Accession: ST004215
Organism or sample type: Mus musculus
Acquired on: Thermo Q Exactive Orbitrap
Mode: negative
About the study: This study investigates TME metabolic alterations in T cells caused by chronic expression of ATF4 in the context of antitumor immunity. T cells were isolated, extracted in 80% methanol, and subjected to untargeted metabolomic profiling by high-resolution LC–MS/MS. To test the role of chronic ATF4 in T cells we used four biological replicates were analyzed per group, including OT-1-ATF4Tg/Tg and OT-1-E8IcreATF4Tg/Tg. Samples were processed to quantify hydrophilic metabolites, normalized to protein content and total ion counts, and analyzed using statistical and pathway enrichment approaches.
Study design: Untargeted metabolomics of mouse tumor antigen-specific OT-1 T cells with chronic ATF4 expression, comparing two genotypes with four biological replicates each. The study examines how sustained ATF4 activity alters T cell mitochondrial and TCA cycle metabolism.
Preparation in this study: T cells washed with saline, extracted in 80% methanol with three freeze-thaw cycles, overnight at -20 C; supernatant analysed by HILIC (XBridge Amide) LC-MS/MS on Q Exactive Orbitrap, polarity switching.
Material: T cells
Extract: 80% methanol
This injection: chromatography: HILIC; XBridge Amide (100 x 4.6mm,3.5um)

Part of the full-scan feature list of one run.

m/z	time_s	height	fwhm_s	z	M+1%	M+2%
144.0747	307	5.1e4	87	-	-	-
152.0353	307	4.4e4	24	-	-	-
859.5399	307	4.2e4	13	-	-	-
178.0621	307	3.3e4	10	-	-	-
123.0198	307	3.3e4	29	-	-	-
136.8915	309	1.7e5	64	-	-	-
838.5667	309	9.1e4	15	1	63	-
127.0009	309	6.1e4	13	-	-	-
883.5392	309	5.1e4	25	-	-	-
227.0824	309	4.6e4	95	-	-	-
137.0435	309	3.4e4	23	-	-	-
170.0457	309	2.7e4	8	-	-	-
121.0159	311	1.1e5	13	-	-	-
812.5481	311	7.1e4	22	-	-	-
295.1397	311	4.8e4	74	-	-	-
131.0662	312	6.2e4	15	-	-	-
183.0663	312	4.7e4	35	-	-	-
121.0510	312	3.7e4	23	-	-	-
271.2276	312	3.3e4	13	-	-	-
227.1035	312	2.9e4	23	-	-	-
885.5557	314	2.4e5	29	1	44	-
786.5339	314	9.9e4	27	1	51	-
328.1767	314	5.0e4	39	-	-	-
173.0719	314	3.2e4	15	-	-	-
225.1132	314	3.0e4	13	-	-	-
861.5565	316	4.8e5	13	1	48	-
760.5187	316	2.6e5	13	1	38	-
435.2696	316	9.5e4	13	-	-	-
124.0015	316	8.6e4	70	-	-	-
149.0649	316	6.3e4	111	-	-	-
120.8916	316	4.0e4	17	-	-	-
213.0768	316	3.9e4	13	-	-	-
130.0825	317	5.8e5	49	-	-	-
863.5713	317	3.7e5	13	1	39	11
835.5378	317	1.6e5	15	1	69	-
130.1039	317	1.4e5	30	-	-	-
165.0781	317	8.0e4	45	-	-	-
198.1135	317	6.7e4	114	-	-	-
175.0612	317	6.4e4	30	-	-	-
156.9840	317	4.1e4	18	-	-	-
